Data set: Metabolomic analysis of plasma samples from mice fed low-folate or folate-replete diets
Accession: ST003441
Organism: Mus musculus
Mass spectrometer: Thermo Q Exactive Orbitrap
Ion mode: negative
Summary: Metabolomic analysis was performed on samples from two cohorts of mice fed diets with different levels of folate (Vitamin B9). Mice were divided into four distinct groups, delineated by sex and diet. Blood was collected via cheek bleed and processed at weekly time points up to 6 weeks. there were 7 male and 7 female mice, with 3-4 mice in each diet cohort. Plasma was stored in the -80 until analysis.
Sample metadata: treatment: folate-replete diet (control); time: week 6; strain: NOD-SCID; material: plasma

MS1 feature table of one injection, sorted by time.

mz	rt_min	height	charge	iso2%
76.200	17.95	9.8e4	-	-
70.313	17.95	7.6e4	-	-
295.406	17.97	4.1e5	-	-
400.896	17.97	3.4e5	-	-
256.927	17.97	3.2e5	-	-
122.972	17.97	3.1e5	-	-
294.891	17.97	2.6e5	-	-
732.095	17.97	2.4e5	-	-
162.906	17.97	2.3e5	-	-
666.783	17.97	1.9e5	-	-
654.791	17.97	1.6e5	-	-
895.373	17.97	1.3e5	-	-
378.887	17.97	9.4e4	-	-
99.006	17.97	8.1e4	-	-
188.933	17.99	2.4e5	-	-
303.910	17.99	2.2e5	-	-
228.841	17.99	1.9e5	-	-
102.990	17.99	1.2e5	-	-
898.711	17.99	8.7e4	-	-
873.718	17.99	8.7e4	-	-
228.894	17.99	6.9e4	-	-
335.055	17.99	6.8e4	-	-
696.775	17.99	6.6e4	-	-
207.954	18.00	3.8e5	-	-
229.022	18.00	1.4e5	-	-
180.959	18.02	9.4e4	-	-
184.973	18.02	9.2e4	-	-
168.962	18.02	8.8e4	-	-
343.897	18.04	1.5e5	-	-
683.444	18.04	1.3e5	-	-
356.905	18.04	8.9e4	-	-
200.958	18.04	8.4e4	-	-
206.940	18.04	7.3e4	-	-
206.047	18.04	6.1e4	-	-
143.108	18.06	4.1e5	-	-
789.409	18.06	2.8e5	-	-
122.963	18.06	1.9e5	-	-
180.971	18.06	5.7e4	-	-
266.930	18.08	1.1e5	-	-
246.930	18.08	8.1e4	-	-
790.076	18.08	7.0e4	-	-
186.972	18.08	6.4e4	-	-
377.984	18.08	3.8e4	-	-
838.397	18.10	8.0e4	-	-
312.012	18.10	6.8e4	-	-
116.035	18.10	4.3e4	-	-
922.707	18.12	4.6e4	-	-
984.178	18.12	4.2e4	-	-
156.944	18.14	6.6e4	-	-
797.414	18.14	6.5e4	-	-
726.774	18.14	5.4e4	-	-
115.077	18.16	2.6e5	-	-
286.917	18.16	1.3e5	-	-
222.916	18.16	8.1e4	-	-
843.386	18.16	5.9e4	-	-
854.727	18.16	5.9e4	-	-
262.908	18.16	4.7e4	-	-
878.710	18.16	4.5e4	-	-
140.973	18.16	3.9e4	-	-
252.951	18.18	3.2e5	-	-
424.888	18.18	3.1e5	-	-
551.828	18.18	1.7e5	-	-
763.762	18.18	1.3e5	-	-
530.852	18.18	1.3e5	-	-
816.742	18.18	1.2e5	-	-
713.441	18.18	8.3e4	-	-
832.736	18.18	5.4e4	-	-
359.896	18.20	3.0e5	-	-
392.882	18.20	3.0e5	-	-
339.900	18.20	2.5e5	-	-
808.757	18.20	2.1e5	-	-
624.809	18.20	1.5e5	-	-
604.811	18.20	1.4e5	-	-
730.775	18.20	1.2e5	-	-
783.757	18.20	1.1e5	3	-
657.794	18.20	1.1e5	-	-
677.792	18.20	1.1e5	-	-
571.826	18.20	9.5e4	-	-
889.722	18.20	8.6e4	-	-
317.922	18.20	5.8e4	-	-
819.405	18.20	5.7e4	-	-
383.894	18.20	5.4e4	-	-
852.716	18.20	5.2e4	-	-
849.402	18.20	4.6e4	-	-
140.966	18.20	3.3e4	-	-
596.825	18.22	2.1e5	-	-
490.859	18.22	2.0e5	-	-
296.941	18.22	1.5e5	-	-
914.722	18.22	1.4e5	-	-
375.870	18.22	1.4e5	-	-
710.778	18.22	1.3e5	-	-
836.742	18.22	1.1e5	-	-
799.731	18.22	9.3e4	-	-
620.787	18.22	9.2e4	-	-
869.726	18.22	8.8e4	-	-
746.748	18.22	8.6e4	-	-
779.735	18.22	8.3e4	-	-
726.750	18.22	7.8e4	-	-
755.774	18.22	6.0e4	-	-
669.804	18.22	5.5e4	-	-
868.058	18.22	5.2e4	-	-
186.979	18.22	4.9e4	-	-
794.732	18.22	4.5e4	-	-
445.864	18.22	3.9e4	-	-
172.966	18.22	3.9e4	-	-
518.842	18.22	3.8e4	-	-
784.757	18.22	3.5e4	-	-
408.856	18.24	1.9e5	-	-
355.874	18.24	1.9e5	-	-
106.994	18.24	1.4e5	-	-
211.958	18.24	1.2e5	-	-
702.791	18.24	9.2e4	-	-
673.771	18.24	9.0e4	-	-
693.766	18.24	8.6e4	-	-
640.783	18.24	8.2e4	-	-
125.900	18.24	7.7e4	-	-
567.803	18.24	7.3e4	-	-
792.783	18.24	6.3e4	-	-
775.771	18.24	6.2e4	-	-
580.851	18.24	6.2e4	-	-
616.823	18.24	6.1e4	-	-
543.841	18.24	5.6e4	-	-
787.722	18.24	5.0e4	-	-
905.695	18.24	4.8e4	-	-
331.913	18.24	4.5e4	-	-
510.856	18.24	4.5e4	-	-
563.839	18.24	4.3e4	-	-
649.807	18.24	4.2e4	-	-
861.739	18.24	4.0e4	-	-
190.977	18.24	3.6e4	-	-
835.377	18.24	3.4e4	-	-
628.774	18.26	1.8e5	1	-
840.706	18.26	1.4e5	1	-
734.739	18.26	1.3e5	-	-
116.929	18.26	9.0e4	-	-
351.909	18.26	7.7e4	-	-
946.672	18.26	6.8e4	-	-
587.799	18.26	6.6e4	-	-
288.896	18.26	5.8e4	-	-
722.786	18.26	4.0e4	-	-
456.835	18.28	2.9e5	-	-
522.807	18.28	1.9e5	-	-
302.949	18.28	1.1e5	-	-
145.986	18.28	1.1e5	-	-
562.801	18.28	1.1e5	-	-
368.921	18.28	1.0e5	-	-
408.914	18.28	6.8e4	-	-
595.787	18.28	6.3e4	-	-
701.753	18.28	5.7e4	-	-
681.757	18.28	5.6e4	-	-
284.899	18.28	5.0e4	-	-
575.790	18.28	5.0e4	-	-
363.861	18.28	4.9e4	-	-
194.906	18.28	4.4e4	-	-
648.770	18.28	3.9e4	-	-
807.719	18.28	3.8e4	-	-
668.766	18.28	3.4e4	-	-
328.889	18.28	3.3e4	-	-
196.985	18.30	1.8e5	-	-
262.956	18.30	9.2e4	-	-
754.737	18.30	6.2e4	-	-
236.977	18.30	5.4e4	-	-
81.015	18.30	4.3e4	-	-
742.726	18.30	4.2e4	-	-
962.644	18.30	4.0e4	-	-
474.886	18.30	3.9e4	-	-
689.744	18.30	3.9e4	-	-
603.774	18.30	3.9e4	-	-
195.984	18.30	3.8e4	-	-
795.708	18.30	3.8e4	-	-
125.005	18.32	1.9e5	-	-
131.013	18.32	1.7e5	-	-
125.900	18.32	1.1e5	-	-
644.748	18.32	1.1e5	-	-
750.715	18.32	7.9e4	-	-
424.830	18.32	7.4e4	1	-
578.775	18.32	7.3e4	-	-
856.680	18.32	7.1e4	1	-
461.838	18.32	4.5e4	-	-
636.760	18.32	3.9e4	-	-
762.724	18.32	3.7e4	-	-
709.740	18.32	3.6e4	-	-
399.868	18.32	3.3e4	-	-
583.777	18.32	3.3e4	-	-
538.781	18.34	1.3e5	-	-
766.689	18.34	6.6e4	1	26
227.932	18.34	6.3e4	-	-
180.933	18.34	5.7e4	-	-
469.825	18.34	4.8e4	-	-
872.653	18.34	4.6e4	-	-
656.757	18.34	3.7e4	-	-
184.930	18.34	3.7e4	-	-
371.848	18.34	3.3e4	-	-
432.817	18.36	3.2e5	-	-
472.809	18.36	2.0e5	-	-
368.843	18.36	7.1e4	-	-
230.931	18.36	5.9e4	-	-
293.904	18.36	4.8e4	-	-
477.812	18.36	4.1e4	-	-
672.730	18.36	4.1e4	-	-
